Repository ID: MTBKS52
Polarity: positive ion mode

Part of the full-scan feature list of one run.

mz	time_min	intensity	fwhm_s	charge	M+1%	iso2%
140.996	7.15	8.5e0	5	-	-	-
112.968	7.15	2.1e1	6	-	-	-
167.133	7.15	7.1e0	3	-	-	-
360.274	7.16	6.0e1	4	-	-	-
100.509	7.16	2.4e1	22	-	-	-
800.301	7.16	4.1e0	5	-	-	-
352.228	7.17	9.6e1	4	-	-	-
266.066	7.17	7.4e1	4	-	-	-
383.155	7.17	7.1e1	4	-	-	-
374.295	7.17	2.1e1	4	-	-	-
239.181	7.17	1.1e1	4	-	-	-
196.143	7.18	2.4e1	3	-	-	-
165.997	7.18	7.1e0	5	-	-	-
128.956	7.20	7.5e1	7	-	-	-
497.146	7.20	3.7e1	4	-	-	-
139.989	7.21	2.6e1	11	-	-	-
145.936	7.21	2.0e1	4	-	-	-
169.980	7.22	3.2e1	5	-	-	-
186.958	7.23	4.6e1	6	-	-	-
112.953	7.23	8.1e0	5	-	-	-
236.935	7.23	6.1e0	4	-	-	-
159.959	7.24	1.1e1	4	-	-	-
143.966	7.25	1.3e1	3	-	-	-
145.926	7.26	8.2e0	4	-	-	-
153.016	7.26	6.8e0	4	-	-	-
426.195	7.26	4.1e0	3	-	-	-
139.019	7.27	1.5e1	3	-	-	-
112.521	7.27	8.1e0	4	-	-	-
142.965	7.28	1.3e1	6	-	-	-
199.995	7.28	6.1e0	5	-	-	-
131.977	7.29	5.9e0	3	-	-	-
100.507	7.30	2.5e1	4	-	-	-
201.001	7.30	5.1e0	5	-	-	-
1461.253	7.35	1.1e1	6	-	-	-
102.031	7.35	3.9e0	2	-	-	-
236.936	7.36	6.9e0	4	-	-	-
156.991	7.37	1.1e1	3	-	-	-
128.954	7.37	8.8e1	22	-	-	-
172.977	7.38	7.1e0	4	-	-	-
186.963	7.39	5.6e1	12	-	-	-
115.966	7.39	2.0e1	8	-	-	-
1463.626	7.39	6.1e0	5	-	-	-
102.509	7.39	5.1e0	5	-	-	-
112.964	7.40	2.0e1	5	-	-	-
114.973	7.40	1.8e1	5	-	-	-
141.005	7.40	9.8e0	3	-	-	-
112.516	7.40	9.1e0	3	-	-	-
141.965	7.41	6.4e1	3	-	-	-
112.014	7.42	6.4e1	7	-	-	-
153.979	7.42	6.1e0	2	-	-	-
110.021	7.44	2.4e1	4	-	-	-
100.507	7.44	2.1e1	11	-	-	-
1461.524	7.44	2.0e1	3	-	-	-
241.882	7.44	1.4e1	4	-	-	-
117.967	7.44	8.9e0	8	-	-	-
113.961	7.45	7.3e1	4	-	-	-
113.966	7.48	8.3e1	34	-	-	-
171.998	7.48	2.0e1	8	-	-	-
141.960	7.49	6.3e1	7	-	-	-
143.972	7.49	1.6e1	5	-	-	-
243.892	7.49	5.1e0	6	-	-	-
112.014	7.50	4.6e1	7	-	-	-
131.965	7.50	4.1e0	4	-	-	-
147.122	7.53	3.6e1	5	-	-	-
323.089	7.53	3.2e1	6	-	-	-
238.074	7.53	2.2e1	6	-	-	-
115.965	7.54	2.9e1	3	-	-	-
283.066	7.54	2.4e1	4	-	-	-
114.081	7.54	1.2e1	7	-	-	-
112.519	7.54	8.5e0	3	-	-	-
114.969	7.55	1.2e1	7	-	-	-
137.985	7.55	8.0e0	4	-	-	-
127.975	7.55	7.8e0	4	-	-	-
186.964	7.56	5.5e1	3	-	-	-
159.123	7.58	4.3e1	3	-	-	-
367.144	7.58	2.5e1	4	-	-	-
278.228	7.59	5.6e1	5	-	-	-
362.291	7.59	5.5e1	5	-	-	-
599.156	7.59	5.1e0	4	-	-	-
296.239	7.59	5.6e1	4	-	-	-
177.132	7.59	4.5e1	3	-	-	-
133.100	7.59	1.8e1	4	-	-	-
149.136	7.60	9.7e1	4	-	-	-
713.393	7.60	1.0e1	3	-	-	-
182.994	7.62	1.9e1	4	-	-	-
169.983	7.63	2.6e1	3	-	-	-
128.955	7.64	7.4e1	13	-	-	-
113.968	7.64	6.9e1	13	-	-	-
110.021	7.64	2.6e1	5	-	-	-
100.512	7.64	2.0e1	8	-	-	-
111.525	7.64	1.1e1	4	-	-	-
251.119	7.64	8.1e0	7	-	-	-
115.969	7.64	1.7e1	5	-	-	-
112.959	7.65	1.7e1	4	-	-	-
114.069	7.65	9.1e0	6	-	-	-
237.152	7.68	8.2e1	5	-	-	-
112.020	7.68	3.9e1	4	-	-	-
180.154	7.69	8.6e1	4	-	-	-
121.107	7.69	3.4e1	5	-	-	-
227.134	7.69	6.1e0	4	-	-	-
273.085	7.69	5.0e1	3	-	-	-
119.088	7.69	4.9e1	4	-	-	-
137.136	7.69	4.7e1	4	-	-	-
109.100	7.69	1.3e1	4	-	-	-
114.963	7.70	7.4e0	4	-	-	-
102.089	7.71	5.1e0	5	-	-	-
140.958	7.71	5.1e0	3	-	-	-
465.236	7.72	1.2e1	5	-	-	-
124.969	7.73	7.4e0	5	-	-	-
245.865	7.73	4.1e0	3	-	-	-
113.962	7.74	7.6e1	3	-	-	-
111.982	7.74	2.9e1	5	-	-	-
112.015	7.75	4.5e1	3	-	-	-
115.963	7.75	2.2e1	6	-	-	-
128.955	7.75	7.8e1	21	-	-	-
182.971	7.75	1.5e1	5	-	-	-
117.931	7.76	5.1e0	5	-	-	-
100.508	7.77	2.5e1	9	-	-	-
111.514	7.77	1.4e1	7	-	-	-
139.986	7.79	2.6e1	6	-	-	-
127.971	7.79	9.1e0	4	-	-	-
236.942	7.79	6.1e0	3	-	-	-
171.998	7.80	2.3e1	5	-	-	-
447.246	7.81	1.0e1	4	-	-	-
125.982	7.82	5.2e0	4	-	-	-
186.965	7.83	5.6e1	5	-	-	-
111.978	7.86	2.3e1	5	-	-	-
130.970	7.86	7.7e1	29	-	-	-
110.018	7.86	2.9e1	3	-	-	-
139.988	7.86	1.7e1	3	-	-	-
114.971	7.87	1.5e1	11	-	-	-
112.521	7.87	1.5e1	3	-	-	-
102.014	7.87	6.1e0	4	-	-	-
169.982	7.88	2.7e1	7	-	-	-
111.533	7.89	8.1e0	4	-	-	-
112.017	7.90	4.8e1	10	-	-	-
602.361	7.92	6.3e1	4	-	-	-
142.963	7.92	7.9e0	4	-	-	-
684.249	7.93	1.3e1	5	-	-	-
156.963	7.93	1.1e1	7	-	-	-
201.003	7.93	8.1e0	2	-	-	-
117.960	7.94	1.0e1	8	-	-	-
114.082	7.94	8.9e0	7	-	-	-
185.998	7.94	7.4e0	4	-	-	-
231.053	7.94	7.1e0	4	-	-	-
145.927	7.95	1.2e1	5	-	-	-
639.251	7.96	9.7e1	4	-	-	-
531.296	7.96	7.8e1	5	-	-	-
568.326	7.96	6.6e1	4	-	-	-
113.019	7.96	1.2e1	4	-	-	-
186.964	7.97	6.6e1	4	-	-	-
172.000	7.97	2.4e1	4	-	-	-
299.238	7.97	3.0e1	4	-	-	-
184.983	7.97	1.9e1	6	-	-	-
112.019	7.98	4.8e1	7	-	-	-
110.020	7.99	2.9e1	11	-	-	-
182.981	7.99	1.9e1	6	-	-	-
112.516	7.99	1.1e1	5	-	-	-
236.946	7.99	8.1e0	4	-	-	-
127.974	7.99	6.1e0	5	-	-	-
102.024	8.00	4.1e0	4	-	-	-
155.970	8.01	8.1e0	5	-	-	-
111.983	8.02	3.1e1	15	-	-	-
130.965	8.02	7.3e1	3	-	-	-
141.962	8.03	7.3e1	14	-	-	-
115.970	8.03	2.7e1	5	-	-	-
112.959	8.03	2.0e1	6	-	-	-
199.999	8.03	8.1e0	4	-	-	-
100.008	8.06	8.1e0	8	-	-	-
101.502	8.07	6.1e0	4	-	-	-
112.523	8.08	5.1e0	5	-	-	-
144.997	8.08	4.9e0	4	-	-	-
158.003	8.09	1.3e1	3	-	-	-
112.016	8.10	5.5e1	8	-	-	-
113.012	8.11	1.1e1	4	-	-	-
126.964	8.11	1.0e1	8	-	-	-
102.096	8.11	5.1e0	4	-	-	-
102.016	8.11	3.0e0	6	-	-	-
182.985	8.12	2.0e1	5	-	-	-
114.073	8.13	1.1e1	7	-	-	-
131.966	8.13	4.1e0	4	-	-	-
111.516	8.13	1.8e1	5	-	-	-
453.779	8.13	3.0e0	4	-	-	-
112.958	8.14	1.4e1	2	-	-	-
131.975	8.15	4.7e0	4	-	-	-
128.954	8.17	7.9e1	27	-	-	-
110.017	8.17	3.1e1	12	-	-	-
100.508	8.17	2.3e1	9	-	-	-
337.276	8.17	1.3e1	5	-	-	-
275.890	8.18	7.1e0	4	-	-	-
569.157	8.19	1.0e1	4	-	-	-
102.016	8.19	3.0e0	6	-	-	-
201.012	8.19	9.1e0	4	-	-	-
112.512	8.20	9.1e0	4	-	-	-
126.953	8.20	7.3e0	5	-	-	-
303.923	8.20	6.1e0	3	-	-	-
141.967	8.21	8.2e1	13	-	-	-
117.930	8.21	1.2e1	4	-	-	-
241.883	8.22	1.6e1	3	-	-	-
303.876	8.23	1.6e1	5	-	-	-
313.278	8.24	1.3e1	7	-	-	-
114.068	8.27	1.0e1	4	-	-	-
114.970	8.28	1.5e1	7	-	-	-
100.009	8.29	9.1e0	4	-	-	-
111.986	8.30	4.1e1	10	-	-	-
256.895	8.30	8.1e0	3	-	-	-
245.869	8.30	4.1e0	5	-	-	-
112.519	8.30	1.6e1	5	-	-	-
117.935	8.30	1.1e1	4	-	-	-
258.903	8.31	1.2e1	4	-	-	-
112.016	8.32	5.8e1	15	-	-	-
100.507	8.32	2.4e1	10	-	-	-
126.957	8.32	8.1e0	5	-	-	-
186.966	8.34	7.1e1	6	-	-	-
142.973	8.34	1.7e1	4	-	-	-
114.965	8.35	8.3e0	3	-	-	-
111.981	8.36	3.7e1	13	-	-	-
110.022	8.36	3.0e1	3	-	-	-
100.011	8.36	5.9e0	5	-	-	-
110.522	8.38	5.1e0	6	-	-	-
130.971	8.40	8.6e1	38	-	-	-
185.988	8.40	7.1e0	4	-	-	-
184.988	8.41	1.8e1	4	-	-	-
262.863	8.41	6.1e0	3	-	-	-
131.960	8.41	5.1e0	5	-	-	-
138.975	8.42	6.1e0	6	-	-	-
186.964	8.43	6.6e1	5	-	-	-
149.945	8.46	9.9e0	4	-	-	-
100.008	8.46	6.1e0	5	-	-	-
127.967	8.46	6.1e0	4	-	-	-
110.021	8.47	3.3e1	5	-	-	-
113.966	8.48	8.5e1	76	-	-	-
141.964	8.48	7.4e1	7	-	-	-
112.519	8.48	1.1e1	3	-	-	-
125.995	8.49	4.6e0	5	-	-	-
184.984	8.51	2.5e1	6	-	-	-
128.956	8.52	7.0e1	11	-	-	-
111.520	8.52	2.1e1	7	-	-	-
171.999	8.52	2.0e1	4	-	-	-
126.966	8.52	1.1e1	8	-	-	-
115.968	8.53	2.3e1	6	-	-	-
114.069	8.53	1.4e1	5	-	-	-
112.019	8.54	5.2e1	3	-	-	-
114.968	8.54	1.4e1	3	-	-	-
497.326	8.55	5.1e0	5	-	-	-
112.015	8.57	5.6e1	5	-	-	-
124.959	8.57	6.2e0	7	-	-	-
100.507	8.57	2.3e1	3	-	-	-
149.028	8.57	1.1e1	4	-	-	-
100.018	8.59	1.0e1	6	-	-	-
313.261	8.59	5.1e0	4	-	-	-
112.518	8.60	1.3e1	5	-	-	-
117.966	8.60	1.1e1	5	-	-	-
186.964	8.61	7.3e1	6	-	-	-
139.987	8.61	3.1e1	8	-	-	-
149.969	8.62	1.2e1	5	-	-	-
145.928	8.63	1.3e1	3	-	-	-
145.954	8.63	8.0e0	4	-	-	-
110.519	8.63	6.1e0	5	-	-	-
111.980	8.64	2.5e1	13	-	-	-
113.964	8.65	6.9e1	5	-	-	-
140.997	8.66	1.0e1	5	-	-	-
187.978	8.66	4.1e0	4	-	-	-
100.510	8.67	2.8e1	5	-	-	-
152.983	8.67	3.0e0	4	-	-	-
258.887	8.68	1.6e1	4	-	-	-
101.070	8.68	6.1e0	4	-	-	-
111.987	8.68	3.8e1	8	-	-	-
117.956	8.68	1.3e1	7	-	-	-
158.000	8.68	9.1e0	3	-	-	-
100.012	8.69	8.1e0	5	-	-	-
101.505	8.69	5.1e0	5	-	-	-
112.519	8.71	5.7e0	5	-	-	-
114.969	8.72	1.7e1	8	-	-	-
130.967	8.73	6.7e1	7	-	-	-
128.956	8.74	7.9e1	18	-	-	-
111.521	8.74	2.1e1	7	-	-	-
213.898	8.74	7.1e0	4	-	-	-
182.988	8.77	1.8e1	3	-	-	-
101.078	8.77	5.9e0	8	-	-	-
113.019	8.78	7.5e0	3	-	-	-
124.950	8.79	4.1e0	6	-	-	-
141.965	8.79	7.9e1	16	-	-	-
147.977	8.79	6.1e0	3	-	-	-
176.989	8.79	5.0e0	3	-	-	-
139.991	8.80	3.2e1	3	-	-	-
112.019	8.81	5.8e1	15	-	-	-
140.992	8.81	1.3e1	5	-	-	-
112.515	8.81	8.7e0	3	-	-	-
260.884	8.81	6.1e0	4	-	-	-
115.962	8.83	1.9e1	5	-	-	-
100.014	8.83	8.1e0	4	-	-	-
139.022	8.83	7.1e0	5	-	-	-
101.006	8.84	6.0e0	5	-	-	-
143.964	8.85	2.2e1	8	-	-	-
114.975	8.85	1.8e1	11	-	-	-
117.960	8.85	1.7e1	3	-	-	-
102.093	8.85	1.2e1	5	-	-	-
102.032	8.85	7.1e0	7	-	-	-
139.986	8.85	2.7e1	3	-	-	-
186.964	8.86	5.9e1	5	-	-	-
172.975	8.89	1.6e1	7	-	-	-
249.042	8.89	3.0e0	6	-	-	-
113.013	8.92	1.3e1	8	-	-	-
111.984	8.93	2.9e1	4	-	-	-
159.975	8.93	2.5e1	8	-	-	-
154.995	8.94	2.9e1	3	-	-	-
114.080	8.94	9.1e0	5	-	-	-
131.984	8.95	4.1e0	5	-	-	-
100.507	8.95	2.8e1	4	-	-	-
139.991	8.96	3.7e1	20	-	-	-
153.978	8.96	1.3e1	5	-	-	-
110.019	8.99	3.7e1	26	-	-	-
182.983	9.00	2.2e1	8	-	-	-
130.969	9.01	7.5e1	5	-	-	-
128.952	9.01	7.3e1	5	-	-	-
141.962	9.01	6.1e1	4	-	-	-
186.960	9.01	6.1e1	6	-	-	-
313.279	9.01	1.7e1	4	-	-	-
507.251	9.01	6.1e0	4	-	-	-
112.017	9.02	6.6e1	15	-	-	-
126.966	9.02	8.5e0	5	-	-	-
1463.773	9.02	5.1e0	6	-	-	-
128.957	9.03	7.5e1	5	-	-	-
172.001	9.03	1.8e1	4	-	-	-
338.277	9.03	4.1e0	4	-	-	-
111.979	9.05	2.3e1	6	-	-	-
100.008	9.05	9.1e0	8	-	-	-
101.015	9.05	3.0e0	4	-	-	-
111.520	9.06	2.0e1	3	-	-	-
137.981	9.06	1.1e1	4	-	-	-
117.932	9.06	3.0e0	2	-	-	-
113.015	9.08	1.4e1	5	-	-	-
145.933	9.08	1.2e1	6	-	-	-
1461.573	9.08	1.0e1	6	-	-	-
419.238	9.09	8.1e1	6	-	-	-
121.068	9.10	8.6e1	8	-	-	-
466.232	9.10	7.8e1	4	-	-	-
486.100	9.11	6.2e1	4	-	-	-
405.221	9.11	4.7e1	5	-	-	-
100.510	9.11	2.7e1	7	-	-	-
119.054	9.11	1.0e1	6	-	-	-
106.066	9.11	8.2e0	4	-	-	-
121.065	9.12	9.3e1	5	-	-	-
127.030	9.13	6.1e0	3	-	-	-
130.010	9.13	5.1e0	4	-	-	-
130.969	9.14	7.1e1	12	-	-	-
111.984	9.14	2.8e1	2	-	-	-
129.052	9.14	1.0e1	3	-	-	-
419.229	9.15	6.8e1	11	-	-	-
111.522	9.16	1.8e1	4	-	-	-
140.963	9.16	6.1e0	4	-	-	-
113.020	9.17	1.1e1	5	-	-	-
113.966	9.19	8.2e1	28	-	-	-
143.965	9.19	1.6e1	4	-	-	-
157.997	9.19	1.5e1	4	-	-	-
158.003	9.20	9.4e0	4	-	-	-
199.992	9.20	9.1e0	5	-	-	-
449.272	9.22	2.2e1	5	-	-	-
165.982	9.22	1.0e1	5	-	-	-
114.965	9.22	9.1e0	9	-	-	-
128.955	9.23	7.8e1	18	-	-	-
112.020	9.23	6.0e1	4	-	-	-
486.310	9.27	7.1e0	4	-	-	-
100.506	9.28	2.4e1	10	-	-	-
243.885	9.28	1.1e1	5	-	-	-
101.008	9.28	4.1e0	4	-	-	-
114.971	9.28	1.4e1	5	-	-	-
113.015	9.28	1.2e1	3	-	-	-
159.968	9.29	1.7e1	4	-	-	-
186.959	9.31	4.9e1	5	-	-	-
154.998	9.31	3.3e1	10	-	-	-
156.979	9.33	1.9e1	3	-	-	-
143.956	9.33	1.6e1	6	-	-	-
112.523	9.33	9.1e0	7	-	-	-
242.883	9.33	6.1e0	5	-	-	-
282.906	9.34	6.1e0	3	-	-	-
175.038	9.34	3.0e0	4	-	-	-
199.976	9.34	5.1e0	3	-	-	-
112.016	9.35	7.0e1	8	-	-	-
126.953	9.35	5.3e0	5	-	-	-
117.934	9.36	1.4e1	3	-	-	-
201.002	9.37	7.1e0	4	-	-	-
141.965	9.38	7.1e1	8	-	-	-
171.999	9.39	1.7e1	11	-	-	-
145.930	9.39	1.4e1	3	-	-	-
112.522	9.39	1.3e1	8	-	-	-
145.961	9.40	1.3e1	4	-	-	-
236.934	9.41	5.9e0	3	-	-	-
141.959	9.42	5.5e1	5	-	-	-
100.509	9.42	3.6e1	15	-	-	-
158.005	9.42	9.1e0	4	-	-	-
171.994	9.43	1.8e1	4	-	-	-
130.971	9.44	6.8e1	33	-	-	-
449.270	9.44	2.9e1	3	-	-	-
182.976	9.44	1.9e1	4	-	-	-
113.015	9.44	1.2e1	4	-	-	-
172.972	9.45	8.4e0	3	-	-	-
110.020	9.45	4.6e1	10	-	-	-
467.286	9.47	4.7e1	13	-	-	-
